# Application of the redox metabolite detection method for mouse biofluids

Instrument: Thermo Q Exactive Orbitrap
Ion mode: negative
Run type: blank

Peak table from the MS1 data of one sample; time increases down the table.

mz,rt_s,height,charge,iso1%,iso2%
314.888,1061,1.3e5,-,-,-
94.994,1062,3.5e5,-,-,-
135.031,1062,2.2e5,-,-,-
156.909,1062,8.0e4,-,-,-
96.978,1062,5.7e4,-,-,-
165.020,1064,3.0e5,-,-,-
166.055,1064,8.9e4,-,-,-
153.093,1064,3.6e4,-,-,-
170.998,1064,3.0e4,-,-,-
237.126,1067,8.6e4,1,18,-
115.041,1068,1.3e5,-,-,-
117.020,1068,1.3e5,-,-,-
102.057,1068,9.8e4,-,-,-
160.911,1068,3.0e4,-,-,-
100.986,1070,2.0e5,-,-,-
87.046,1070,1.4e5,-,-,-
94.994,1071,3.9e5,-,-,-
115.077,1071,3.7e5,-,-,-
172.971,1073,1.8e5,-,-,-
156.944,1073,1.4e5,-,-,-
89.025,1074,2.2e5,-,-,-
120.973,1074,1.1e5,-,-,-
135.972,1076,2.5e5,-,-,-
306.987,1077,7.1e4,-,-,-
121.030,1077,3.3e5,-,-,-
129.057,1077,9.5e4,-,-,-
251.949,1077,3.1e4,-,-,-
96.978,1079,5.8e4,-,-,-
101.061,1080,1.6e5,-,-,-
105.020,1082,8.5e4,-,-,-
123.057,1082,2.8e4,-,-,-
135.031,1083,2.2e5,-,-,-
89.025,1083,2.0e5,-,-,-
115.077,1085,3.6e5,-,-,-
94.993,1086,3.9e5,-,-,-
100.986,1086,2.0e5,-,-,-
76.970,1086,1.4e5,-,-,-
93.035,1086,1.3e5,-,-,-
115.041,1086,1.2e5,-,-,-
93.019,1086,2.9e4,-,-,-
121.030,1088,3.3e5,-,-,-
135.972,1088,2.7e5,-,-,-
95.981,1088,9.4e4,-,-,-
294.180,1088,3.0e4,-,-,-
153.998,1089,1.0e5,-,-,-
306.986,1089,8.7e4,-,-,-
364.992,1089,3.3e4,-,-,-
115.077,1093,3.7e5,-,-,-
100.986,1093,1.7e5,-,-,-
306.988,1096,7.2e4,-,-,-
74.994,1096,3.8e4,-,-,-
169.993,1096,3.2e4,-,-,-
94.994,1097,4.1e5,-,-,-
121.031,1097,3.3e5,-,-,-
171.141,1099,3.4e5,-,-,-
135.972,1099,2.4e5,-,-,-
135.031,1099,2.3e5,-,-,-
89.025,1099,2.0e5,-,-,-
100.987,1099,1.6e5,-,-,-
76.971,1099,1.5e5,-,-,-
157.089,1099,9.8e4,-,-,-
122.969,1099,9.2e4,-,-,-
128.998,1100,1.5e5,-,-,-
87.046,1100,1.3e5,-,-,-
74.991,1103,6.5e4,-,-,-
165.021,1106,2.7e5,-,-,-
219.168,1106,5.1e4,-,-,-
249.173,1106,2.8e4,-,-,-
115.077,1108,3.4e5,-,-,-
262.909,1108,6.0e4,-,-,-
121.030,1109,3.2e5,-,-,-
135.972,1109,2.5e5,-,-,-
89.025,1109,1.9e5,-,-,-
100.986,1109,1.9e5,-,-,-
114.937,1109,9.2e4,-,-,-
94.994,1112,3.8e5,-,-,-
115.077,1114,3.7e5,-,-,-
121.031,1115,3.5e5,-,-,-
135.031,1115,2.6e5,-,-,-
100.986,1115,2.0e5,-,-,-
128.036,1115,1.7e5,-,-,-
101.062,1115,1.6e5,-,-,-
87.046,1115,1.4e5,-,-,-
120.973,1115,1.1e5,-,-,-
80.966,1115,9.8e4,-,-,-
96.978,1115,7.0e4,-,-,-
234.160,1115,3.0e4,-,-,-
112.041,1115,2.9e4,-,-,-
90.972,1117,1.8e5,-,-,-
93.035,1117,1.2e5,-,-,-
265.150,1117,6.6e4,-,-,-
135.946,1118,1.1e5,-,-,-
168.083,1118,9.5e4,-,-,-
93.020,1118,3.7e4,-,-,-
89.025,1120,1.8e5,-,-,-
306.988,1123,6.4e4,-,-,-
282.255,1123,3.2e4,-,-,-
121.031,1124,3.4e5,-,-,-
89.025,1124,2.2e5,-,-,-
90.972,1124,1.5e5,-,-,-
